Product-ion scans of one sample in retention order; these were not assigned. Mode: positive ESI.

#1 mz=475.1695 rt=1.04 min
M/Z	354.1218	345.1298	327.1294	298.0989	289.1151	288.1055	287.1013	271.0755	270.0754	242.0790	213.1235	212.0634	211.0589	186.0236	169.0551	151.0739	151.0401	145.0355	137.0630	136.0623	134.0630	130.0495	123.0533	105.0345
rel. int.	2	2	1	6	3	13	100	1	11	2	1	3	18	1	2	2	1	1	4	30	6	3	2	1

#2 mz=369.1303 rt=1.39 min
M/Z	197.0815	195.1169	192.1062	192.0678	190.0999	190.0480	184.0640	177.1022	177.0581	176.0705	175.0796	166.0616	164.1156	162.0559	155.0703	149.1069	147.0741	146.0609	141.0211	131.0683	130.0652	120.0830	115.0748	114.0664	113.0246	110.0707	109.0295	106.0370	105.0363	97.0664	61.0123
rel. int.	3	11	11	8	6	5	4	4	7	57	60	5	4	6	4	5	4	27	5	21	100	4	16	4	4	8	6	4	8	11	4

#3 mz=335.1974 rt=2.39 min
M/Z	191.1121	188.0692	184.0779	170.1381	169.1336	168.0874	162.0595	148.0749	141.0920	141.0178	130.0647	121.0124	101.0804	100.0760
rel. int.	6	5	4	14	61	5	7	11	5	4	19	5	7	100

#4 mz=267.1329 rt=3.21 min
M/Z	239.1384	197.1298	197.0803	192.0743	191.0712	179.1204	176.0457	164.0783	163.0756	162.0921	161.1085	160.0521	151.1266	151.0770	149.0561	148.0524	136.1065	135.0993	134.0972	133.0291	132.0818	132.0569	131.0503	130.0875	130.0504	120.0814	119.0740	119.0488	117.0699	105.0715	103.0565	95.0859	84.0819	84.0473	81.0704	80.0528
rel. int.	1	12	3	3	31	1	2	4	22	21	21	3	1	1	2	6	1	13	100	2	1	3	1	4	1	2	1	1	1	2	2	1	4	1	1	1

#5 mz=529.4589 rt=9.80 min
M/Z	529.4615	527.4456	309.1664	297.1323	283.1155	271.1208	270.1411	237.1061	209.0781	197.0819	195.0961	184.8914	181.0887	179.1079	153.0934	138.0616	137.0539	133.0872	123.0809	123.0434	114.0663	89.0618
rel. int.	100	16	5	5	8	5	5	8	6	10	5	5	7	8	5	5	9	8	6	11	5	9

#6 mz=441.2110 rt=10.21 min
M/Z	439.1956	315.1816	293.1377	253.1091	251.1264	239.1490	237.1124	233.1866	209.0792	197.0783	181.0819	179.0671	177.0908	165.0918	163.0766	151.1001	137.0595	133.0870	123.0415	121.0642	119.0495	93.0705
rel. int.	36	29	43	31	35	90	39	46	83	49	88	39	34	46	32	40	29	100	88	41	30	54

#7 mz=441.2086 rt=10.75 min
M/Z	441.2089	439.2321	315.1860	295.1562	277.2163	255.1172	233.1898	223.0899	209.0796	197.0801	195.0992	179.0671	177.0952	165.0881	165.0542	137.0583	135.0786	133.0884	123.0408	121.0626	89.0592
rel. int.	25	27	25	27	40	28	48	29	25	40	28	42	25	49	24	24	26	49	100	60	78

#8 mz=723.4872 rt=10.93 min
M/Z	703.4505	687.4454	686.4398	685.4358	665.4594	664.4586	663.4534	609.3979	608.3936	607.3914	553.3389	552.3323	551.3286	497.2728	496.2691	495.2665	440.2056	439.2038
rel. int.	1	4	32	100	2	13	23	3	14	35	2	14	40	1	10	34	1	6

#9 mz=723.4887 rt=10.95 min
M/Z	687.4398	686.4423	685.4374	665.4720	664.4591	663.4551	609.3974	608.3979	607.3925	553.3299	552.3311	551.3315	497.2668	496.2717	495.2670	440.2057	439.2049
rel. int.	3	33	100	2	8	17	2	11	22	2	11	25	1	9	28	1	7

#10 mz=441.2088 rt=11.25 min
M/Z	439.1971	381.1828	295.1517	283.1158	277.2169	251.1334	239.1508	238.1182	237.1129	233.1909	197.0792	177.0883	165.0903	137.0562	133.0837	123.0412
rel. int.	26	28	54	34	28	26	30	29	72	28	34	35	47	38	46	100

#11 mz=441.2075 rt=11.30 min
M/Z	439.2284	311.1471	255.1202	239.1440	239.0855	237.1148	211.0894	209.0766	181.0856	177.0911	165.0919	164.0772	133.0860	123.0417	121.0637	118.0801
rel. int.	29	40	34	27	37	30	27	42	30	27	41	28	72	100	37	29

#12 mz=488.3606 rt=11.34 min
M/Z	488.3632	283.1148	279.1589	277.2177	219.1425	125.0624	123.0808	123.0426	121.0629
rel. int.	100	29	20	23	20	21	24	24	39

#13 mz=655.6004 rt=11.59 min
M/Z	655.6009	323.1485	295.1518	237.1088	209.0793	197.0777	137.0575	123.0439
rel. int.	100	3	5	5	4	3	4	8

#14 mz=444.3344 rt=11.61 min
M/Z	444.3409	237.1096	211.0964	183.0646	181.0835	139.0819	137.0573	121.0649
rel. int.	100	19	14	14	16	14	26	44

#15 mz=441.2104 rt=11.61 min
M/Z	439.2379	439.1900	309.1321	253.1049	221.1156	211.0957	197.0786	181.0852	177.1188	123.0415	121.0643	89.0613
rel. int.	41	36	36	63	46	33	71	32	45	100	48	40

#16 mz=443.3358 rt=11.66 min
M/Z	443.3358	315.1803	269.1325	255.1206	237.1122	233.1915	209.1165	197.0774	193.1219	165.0909	137.0549	133.0856	123.0431	121.0652
rel. int.	100	7	5	5	6	4	4	4	4	10	5	5	6	10

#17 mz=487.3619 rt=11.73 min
M/Z	487.3629	485.2731	283.1148	137.0577	123.0404	121.0642
rel. int.	100	7	6	8	8	9

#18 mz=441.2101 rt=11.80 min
M/Z	439.2452	295.1527	277.2211	255.1233	251.1246	237.1074	223.0941	209.0822	205.0865	197.0822	195.0990	181.0828	179.0702	163.0718	123.0432	121.0649	89.0612
rel. int.	27	66	33	51	51	42	32	74	35	40	73	28	46	29	100	94	50

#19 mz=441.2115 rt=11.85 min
M/Z	439.2845	439.2433	279.1257	251.0874	237.1110	233.1845	209.0807	197.0754	193.0845	181.0849	179.0670	177.0864	123.0423	89.0599
rel. int.	34	28	28	32	52	36	30	38	53	34	40	31	100	37

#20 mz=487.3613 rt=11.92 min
M/Z	487.3635	485.3982	283.1143	277.2224	233.1904	223.0937	209.0797	197.0806	181.0831	179.0748	165.0906	123.0818	123.0426
rel. int.	100	5	4	4	7	8	9	4	4	6	4	4	16

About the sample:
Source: Homo sapiens
MS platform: maXis
Study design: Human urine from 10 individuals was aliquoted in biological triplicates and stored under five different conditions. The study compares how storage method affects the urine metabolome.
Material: urine
Treatment: storage in fridge for 24 hours
Dataset: Urine Storage Study 5.16.22
Accession: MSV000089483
